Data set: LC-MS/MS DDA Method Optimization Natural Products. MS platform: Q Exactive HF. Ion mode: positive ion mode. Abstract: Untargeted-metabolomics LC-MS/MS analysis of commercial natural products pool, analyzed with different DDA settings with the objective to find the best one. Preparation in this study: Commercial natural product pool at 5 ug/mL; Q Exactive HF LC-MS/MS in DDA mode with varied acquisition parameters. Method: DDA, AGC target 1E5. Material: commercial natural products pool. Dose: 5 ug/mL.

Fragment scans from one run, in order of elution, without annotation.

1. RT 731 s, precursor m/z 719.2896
m/e,RelativeIntensity
181.0834,10
295.0454,18
296.0528,30
303.3186,9
417.1176,13
418.1220,9
446.1185,14
504.1610,13
573.2318,42
574.2410,100
633.2515,13
659.2667,46
660.2767,81
719.2865,39

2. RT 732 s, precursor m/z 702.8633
m/e,RelativeIntensity
90.9771,70
158.9641,56
226.9515,100
294.9391,2
362.9262,6

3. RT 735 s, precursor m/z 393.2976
m/e,RelativeIntensity
90.9829,6
126.8669,7
162.1272,6
170.1762,6
187.0720,6
219.8012,22
281.1698,7
393.2980,100

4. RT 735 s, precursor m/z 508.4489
m/e,RelativeIntensity
57.0705,22
64.9778,7
71.0861,21
74.0971,84
90.9771,7
98.9846,100
129.9874,23
151.9691,8

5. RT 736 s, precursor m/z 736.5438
m/e,RelativeIntensity
57.0706,9
64.9782,11
74.0970,100
90.9770,13
158.9638,8
226.9513,11
383.1455,9
439.2041,7
446.9124,5
466.9990,5
495.2676,7
607.3924,5

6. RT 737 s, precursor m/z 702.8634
m/e,RelativeIntensity
90.9771,67
158.9641,60
226.9515,100
294.9393,2
303.3307,2
362.9261,5

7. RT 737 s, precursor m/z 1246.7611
m/e,RelativeIntensity
90.9771,23
158.9643,28
226.9515,100
294.9382,4
362.9263,26
430.9142,30
498.9006,8
566.8845,4

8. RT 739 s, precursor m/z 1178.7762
m/e,RelativeIntensity
90.9771,24
158.9642,38
226.9516,100
294.9381,6
303.3379,4
362.9261,27
430.9142,32
498.8983,6
566.8835,4

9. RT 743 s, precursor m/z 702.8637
m/e,RelativeIntensity
90.9772,72
158.9642,63
226.9516,100
294.9391,2
362.9257,5

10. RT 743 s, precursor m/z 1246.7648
m/e,RelativeIntensity
90.9772,23
158.9641,35
226.9516,100
294.9393,5
362.9266,30
430.9142,39
498.8989,8
566.8872,4

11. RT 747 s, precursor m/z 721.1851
m/e,RelativeIntensity
90.9774,8
217.8361,19
217.8620,15
295.0454,15
296.0519,10
297.0512,7
575.2424,22
576.2485,19
629.2520,21
661.2797,29
662.2817,18
689.2733,31
703.2827,7
721.1789,100

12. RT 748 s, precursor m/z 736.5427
m/e,RelativeIntensity
57.0706,14
64.9781,9
74.0971,100
90.9771,17
93.9504,5
158.9641,8
211.0629,4
226.9514,14
439.2037,6
495.2655,10
603.8215,5
719.2587,5

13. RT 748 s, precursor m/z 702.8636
m/e,RelativeIntensity
90.9771,74
158.9642,62
226.9515,100
362.9265,5

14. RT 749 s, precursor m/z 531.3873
m/e,RelativeIntensity
57.9406,4
59.0417,5
66.0167,3
90.9774,24
105.0007,4
158.9642,11
190.9702,7
191.2199,4
246.8780,4
250.9946,3
531.3874,100

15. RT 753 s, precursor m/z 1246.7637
m/e,RelativeIntensity
90.9771,19
158.9641,30
226.9515,100
294.9383,7
362.9261,27
430.9144,36
498.9026,9
566.8890,5
634.8734,2

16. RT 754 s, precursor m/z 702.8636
m/e,RelativeIntensity
90.9771,72
158.9642,60
226.9516,100
294.9380,2
362.9253,4

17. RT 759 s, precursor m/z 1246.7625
m/e,RelativeIntensity
90.9770,20
158.9641,35
226.9514,100
294.9391,7
362.9261,30
430.9132,35
498.8996,9
566.8871,5

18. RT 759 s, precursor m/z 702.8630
m/e,RelativeIntensity
90.9771,70
158.9641,57
226.9514,100
294.9400,3
362.9266,5

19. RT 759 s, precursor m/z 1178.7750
m/e,RelativeIntensity
90.9771,25
158.9641,36
226.9514,100
294.9387,5
303.3156,3
362.9259,32
430.9138,33
498.9009,6
566.8879,3

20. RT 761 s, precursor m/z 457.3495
m/e,RelativeIntensity
110.0736,4
144.0859,4
184.9800,5
303.3274,25
457.3480,100

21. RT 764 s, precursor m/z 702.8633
m/e,RelativeIntensity
90.9771,66
158.9641,60
226.9515,100
294.9377,2
362.9257,6

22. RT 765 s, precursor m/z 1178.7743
m/e,RelativeIntensity
90.9771,26
158.9641,37
226.9515,100
294.9384,6
303.3122,3
362.9264,26
430.9133,29
498.8992,7
566.8859,2

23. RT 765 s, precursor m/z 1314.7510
m/e,RelativeIntensity
90.9771,16
158.9642,33
226.9515,100
294.9383,7
362.9261,28
430.9138,35
498.8996,11
566.8918,9
634.8727,3

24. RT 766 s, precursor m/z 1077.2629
m/e,RelativeIntensity
90.0945,2
90.9772,22
158.9640,18
201.0638,3
211.2502,2
219.8007,2
226.9517,44
303.3186,5
362.9278,10
430.9153,8
527.3380,3
967.2592,2
1011.5632,2
1077.2612,100

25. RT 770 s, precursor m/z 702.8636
m/e,RelativeIntensity
90.9771,70
158.9641,60
226.9515,100
294.9395,3
362.9268,5

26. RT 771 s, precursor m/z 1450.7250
m/e,RelativeIntensity
158.9641,24
226.9514,100
294.9394,8
303.3343,8
362.9259,28
430.9138,29
498.9010,13
566.8905,13
634.8723,7
702.8600,4

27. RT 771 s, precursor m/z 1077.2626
m/e,RelativeIntensity
89.9232,3
90.9772,19
158.9641,17
168.0819,2
179.1224,3
226.9514,49
227.9556,4
294.9370,3
303.3296,10
362.9277,9
430.9158,9
497.5266,2
498.9009,3
1077.2622,100

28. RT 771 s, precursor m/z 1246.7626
m/e,RelativeIntensity
90.9771,21
158.9641,33
226.9515,100
294.9389,7
362.9261,27
430.9131,31
498.9023,9
566.8861,6

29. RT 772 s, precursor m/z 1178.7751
m/e,RelativeIntensity
90.9771,25
158.9640,34
219.0580,3
226.9514,100
294.9392,7
362.9262,30
430.9134,29
498.9005,8
566.8850,4

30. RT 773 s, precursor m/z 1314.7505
m/e,RelativeIntensity
90.9771,19
158.9641,31
217.1955,6
226.9515,100
294.9378,6
303.3298,2
362.9261,30
430.9135,33
498.9033,13
566.8875,8
634.8737,3
702.8600,2

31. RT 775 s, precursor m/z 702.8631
m/e,RelativeIntensity
90.9771,71
158.9641,61
226.9514,100
294.9391,3
362.9262,5

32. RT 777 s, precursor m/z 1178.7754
m/e,RelativeIntensity
90.9771,26
158.9641,36
226.9514,100
294.9385,6
303.3276,4
362.9258,28
430.9131,30
498.9014,7
566.8846,3

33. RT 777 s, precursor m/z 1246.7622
m/e,RelativeIntensity
90.9771,21
158.9642,34
226.9514,100
294.9389,6
362.9261,26
430.9136,32
498.9007,8
566.8864,5
634.8717,2

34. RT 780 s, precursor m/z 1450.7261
m/e,RelativeIntensity
158.9642,29
226.9515,100
226.9721,2
294.9384,8
362.9257,38
362.9725,3
430.9130,33
498.9008,16
566.8876,14
634.8741,7
702.8562,5
770.8523,2
1268.7311,2

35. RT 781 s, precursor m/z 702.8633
m/e,RelativeIntensity
90.9771,75
158.9640,63
226.9514,100
294.9383,3
362.9265,4

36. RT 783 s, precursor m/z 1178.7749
m/e,RelativeIntensity
90.9771,25
158.9641,36
226.9514,100
294.9386,6
303.3109,2
362.9258,30
430.9135,29
498.9039,7
566.8876,3

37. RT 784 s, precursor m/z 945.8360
m/e,RelativeIntensity
90.9772,49
129.9879,61
158.9644,43
189.0612,6
197.9743,15
226.9515,100
265.9628,90
340.0170,7
362.9258,11
401.9363,18
447.1232,6
469.9193,6
533.8160,7
680.6157,6

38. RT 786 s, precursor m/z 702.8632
m/e,RelativeIntensity
90.9771,72
158.9641,62
226.9515,100
294.9385,2
362.9270,4

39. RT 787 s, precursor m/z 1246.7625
m/e,RelativeIntensity
90.9771,23
158.9641,34
226.9514,100
294.9394,6
362.9264,30
430.9135,33
498.9006,9
566.8915,5
634.8759,2

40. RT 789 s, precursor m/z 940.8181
m/e,RelativeIntensity
90.9771,55
103.9050,3
135.1429,3
158.9641,48
226.9514,100
303.3114,11
303.3524,5
361.8463,4
362.9246,15
430.9123,12

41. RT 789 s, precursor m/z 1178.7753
m/e,RelativeIntensity
90.9771,26
158.9642,37
226.9516,100
294.9388,6
303.3105,2
362.9264,27
430.9139,28
498.8997,7
566.8871,2

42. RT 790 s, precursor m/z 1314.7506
m/e,RelativeIntensity
90.9771,20
158.9641,33
226.9516,100
294.9382,5
362.9261,28
430.9142,34
498.9010,13
566.8882,7
634.8756,3

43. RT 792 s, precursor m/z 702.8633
m/e,RelativeIntensity
90.9771,66
158.9641,57
226.9515,100
294.9388,3
362.9264,5

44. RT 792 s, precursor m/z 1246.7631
m/e,RelativeIntensity
90.9771,19
158.9642,32
226.9515,100
294.9399,7
362.9261,30
430.9135,34
498.9035,8
566.8875,5
634.8763,2
702.8629,2

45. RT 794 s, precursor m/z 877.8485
m/e,RelativeIntensity
90.9771,51
129.9875,70
158.9639,44
197.9757,22
226.9516,100
265.9621,99
362.9265,9
401.9357,10
675.9814,7

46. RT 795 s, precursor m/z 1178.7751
m/e,RelativeIntensity
90.9771,25
158.9642,36
226.9515,100
294.9392,6
303.3206,4
362.9262,32
430.9134,31
498.9021,8
566.8887,3

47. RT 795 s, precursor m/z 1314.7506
m/e,RelativeIntensity
90.9770,16
158.9642,30
226.9514,100
294.9397,5
303.3400,2
362.9264,33
430.9134,34
498.9015,12
566.8914,7
634.8740,4

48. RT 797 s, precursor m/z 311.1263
m/e,RelativeIntensity
142.9387,100
175.0344,12
311.1259,52

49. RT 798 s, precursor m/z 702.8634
m/e,RelativeIntensity
90.9772,70
158.9642,59
226.9516,100
294.9392,3
362.9265,4

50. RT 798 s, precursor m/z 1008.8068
m/e,RelativeIntensity
90.9771,60
91.0318,4
107.9917,5
147.8151,3
158.9641,42
226.9517,100
238.0016,3
253.1948,5
294.9423,5
362.9262,17
430.9149,19
463.1526,4
498.8977,6

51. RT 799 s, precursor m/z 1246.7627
m/e,RelativeIntensity
90.9771,23
158.9642,37
219.0456,2
226.9516,100
294.9387,5
362.9264,30
430.9136,31
498.9001,9
566.8879,5

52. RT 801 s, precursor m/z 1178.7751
m/e,RelativeIntensity
90.9772,23
158.9642,35
226.9515,100
294.9398,7
303.3295,3
362.9258,27
430.9141,31
498.9007,7
566.8877,4

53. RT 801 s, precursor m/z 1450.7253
m/e,RelativeIntensity
158.9641,32
226.9515,100
294.9386,7
362.9258,31
430.9135,36
498.9014,15
566.8875,15
634.8805,7
702.8565,4

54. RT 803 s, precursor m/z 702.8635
m/e,RelativeIntensity
90.9771,64
158.9642,58
226.9515,100
294.9401,3
362.9263,6

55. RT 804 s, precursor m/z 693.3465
m/e,RelativeIntensity
52.0511,6
62.9820,7
77.0360,17
80.9476,6
90.9767,14
158.9634,8
226.9507,11
461.2869,29
479.2915,26
501.3147,12
573.3966,100
599.3849,7
603.4087,6
675.4045,56

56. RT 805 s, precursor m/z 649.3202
m/e,RelativeIntensity
90.9775,5
142.9391,5
303.3349,4
311.2708,3
529.3735,18
569.3700,2
649.3230,100

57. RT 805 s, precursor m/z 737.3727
m/e,RelativeIntensity
66.0872,3
71.9554,3
74.0972,20
81.9285,6
90.9774,14
158.9645,13
163.9185,4
226.9521,13
271.9206,4
525.2390,3
617.4246,25
737.3729,100

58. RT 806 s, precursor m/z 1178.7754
m/e,RelativeIntensity
90.9771,25
158.9641,36
226.9515,100
294.9395,6
362.9258,28
430.9138,30
498.9006,7
566.8905,4

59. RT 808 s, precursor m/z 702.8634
m/e,RelativeIntensity
90.9771,70
158.9642,59
226.9515,100
294.9380,2
362.9250,5

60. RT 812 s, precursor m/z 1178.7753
m/e,RelativeIntensity
90.9771,27
158.9642,38
226.9516,100
294.9390,6
303.3203,4
362.9264,25
430.9141,30
498.9022,7
566.8857,3

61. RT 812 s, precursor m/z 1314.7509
m/e,RelativeIntensity
90.9771,16
158.9642,30
226.9516,100
294.9400,6
362.9262,29
430.9140,31
498.9010,11
566.8889,7
634.8721,3

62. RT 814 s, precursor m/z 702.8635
m/e,RelativeIntensity
90.9772,71
158.9642,64
226.9516,100
294.9393,2
362.9260,5

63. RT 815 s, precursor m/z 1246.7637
m/e,RelativeIntensity
90.9771,19
158.9642,31
219.0470,3
226.9516,100
294.9395,6
362.9264,29
430.9139,30
498.9029,9
566.8893,6

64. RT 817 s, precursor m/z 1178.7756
m/e,RelativeIntensity
90.9771,26
158.9641,34
226.9514,100
294.9379,6
303.3279,3
362.9258,27
430.9133,29
498.8997,5
566.8862,3

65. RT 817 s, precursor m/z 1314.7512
m/e,RelativeIntensity
90.9771,17
158.9642,33
226.9516,100
294.9393,6
362.9261,30
430.9138,35
498.9027,11
566.8888,8
634.8751,3

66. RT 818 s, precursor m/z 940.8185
m/e,RelativeIntensity
87.0634,4
90.9771,72
98.9731,4
108.9807,4
117.1181,4
158.9643,46
223.1081,4
226.9516,100
303.3100,5
303.3428,5
362.9271,19
430.9142,17
646.4838,4

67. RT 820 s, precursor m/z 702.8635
m/e,RelativeIntensity
90.9771,70
158.9641,60
226.9515,100
294.9392,3
362.9262,5

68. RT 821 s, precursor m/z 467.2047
m/e,RelativeIntensity
51.9106,4
62.9824,33
198.9647,94
219.0444,4
219.0692,3
223.0359,2
224.9441,3
242.9544,40
242.9812,3
311.0896,52
355.0793,76
467.2048,100

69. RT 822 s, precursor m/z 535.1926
m/e,RelativeIntensity
51.9105,4
51.9131,2
62.9824,12
198.9649,46
216.8848,10
242.9547,20
303.3143,2
311.0895,24
355.0800,39
399.1798,3
467.2051,100

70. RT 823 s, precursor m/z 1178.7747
m/e,RelativeIntensity
90.9771,26
158.9642,35
226.9515,100
294.9396,5
303.3375,4
362.9262,33
430.9140,30
467.2036,5
498.9010,8
566.8892,3

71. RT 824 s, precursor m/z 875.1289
m/e,RelativeIntensity
198.9647,14
242.9550,6
303.3210,2
311.0899,10
355.0796,19
399.1785,3
467.2050,100

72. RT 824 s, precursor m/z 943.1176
m/e,RelativeIntensity
198.9651,12
242.9550,6
303.3318,2
311.0888,9
355.0799,17
399.1774,2
467.2051,100
603.1776,2

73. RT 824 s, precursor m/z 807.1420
m/e,RelativeIntensity
62.9824,3
198.9648,17
242.9549,10
311.0895,12
355.0798,22
399.1793,3
467.2051,100

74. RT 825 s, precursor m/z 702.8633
m/e,RelativeIntensity
90.9772,68
158.9642,60
217.0319,4
226.9515,100
294.9376,3
362.9263,6
467.2035,3

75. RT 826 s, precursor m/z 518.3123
m/e,RelativeIntensity
57.0706,8
71.0862,6
74.0970,40
123.0051,2
202.9621,98
220.9480,4
220.9727,100
235.1301,5
243.9879,3
303.3118,4
315.0882,5
333.0973,26
445.2244,5

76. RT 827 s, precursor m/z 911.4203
m/e,RelativeIntensity
198.9649,31
242.9545,14
311.0898,20
355.0797,33
467.2049,100

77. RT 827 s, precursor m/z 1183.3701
m/e,RelativeIntensity
198.9653,15
242.9545,7
311.0896,12
355.0801,23
467.2050,100
468.2058,3
911.4261,6

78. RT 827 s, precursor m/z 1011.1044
m/e,RelativeIntensity
198.9648,10
226.9514,2
242.9548,7
311.0897,9
355.0800,16
399.1794,3
467.2051,100
603.1791,6

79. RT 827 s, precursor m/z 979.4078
m/e,RelativeIntensity
198.9648,24
242.9545,10
311.0897,17
355.0796,26
467.2050,100

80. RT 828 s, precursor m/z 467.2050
m/e,RelativeIntensity
51.9106,3
62.9824,35
198.9648,83
217.2027,11
224.9453,3
242.9547,38
303.3257,3
311.0898,44
355.0799,73
467.2052,100

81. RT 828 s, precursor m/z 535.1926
m/e,RelativeIntensity
51.9103,4
62.9824,9
198.9648,37
216.8983,7
242.9544,18
311.0900,20
355.0794,39
399.1787,4
467.2048,100

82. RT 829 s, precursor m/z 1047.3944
m/e,RelativeIntensity
136.8306,5
198.9647,23
203.9560,7
226.9516,11
242.9548,11
303.3192,17
311.0898,14
316.3930,6
355.0787,24
447.3216,6
467.2057,100

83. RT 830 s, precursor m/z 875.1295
m/e,RelativeIntensity
62.9824,2
198.9648,14
242.9550,6
303.3041,3
303.3443,3
311.0905,8
355.0804,17
399.1789,4
467.2052,100

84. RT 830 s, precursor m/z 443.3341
m/e,RelativeIntensity
142.9388,42
215.1848,3
219.0533,8
239.0246,3
303.3206,5
363.2494,5
443.3343,100

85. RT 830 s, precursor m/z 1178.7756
m/e,RelativeIntensity
90.9771,25
158.9641,37
226.9514,100
294.9391,5
362.9260,30
430.9139,29
498.9008,7
566.8875,4

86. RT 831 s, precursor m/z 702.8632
m/e,RelativeIntensity
90.9771,65
158.9641,58
226.9515,100
294.9383,2
362.9260,5

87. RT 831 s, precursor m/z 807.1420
m/e,RelativeIntensity
60.9041,3
62.9824,3
193.1799,3
198.9650,15
217.1828,15
217.2080,6
242.9544,11
303.3251,6
311.0885,9
355.0807,21
379.1742,3
467.2050,100
475.2793,3
801.9872,3

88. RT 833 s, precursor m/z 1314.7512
m/e,RelativeIntensity
90.9771,18
158.9641,28
226.9515,100
294.9388,6
303.3360,4
362.9259,32
430.9138,35
498.9002,11
566.8908,10
634.8771,3

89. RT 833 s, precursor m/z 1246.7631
m/e,RelativeIntensity
90.9772,19
158.9640,34
226.9514,100
294.9391,5
362.9260,27
430.9133,34
498.8998,8
566.8898,5

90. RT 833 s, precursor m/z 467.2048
m/e,RelativeIntensity
51.9105,4
62.9824,35
66.0641,2
196.7863,2
198.9648,91
217.2264,13
224.9443,3
242.9547,36
276.7620,2
303.3163,3
311.0898,41
355.0798,67
385.2879,2
467.2047,100

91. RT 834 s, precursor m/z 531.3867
m/e,RelativeIntensity
59.0272,4
59.0416,4
74.1020,3
90.9770,26
142.9384,6
158.9639,9
190.9696,5
220.8133,7
226.9501,4
243.1259,3
411.3081,9
420.2076,3
531.3835,100
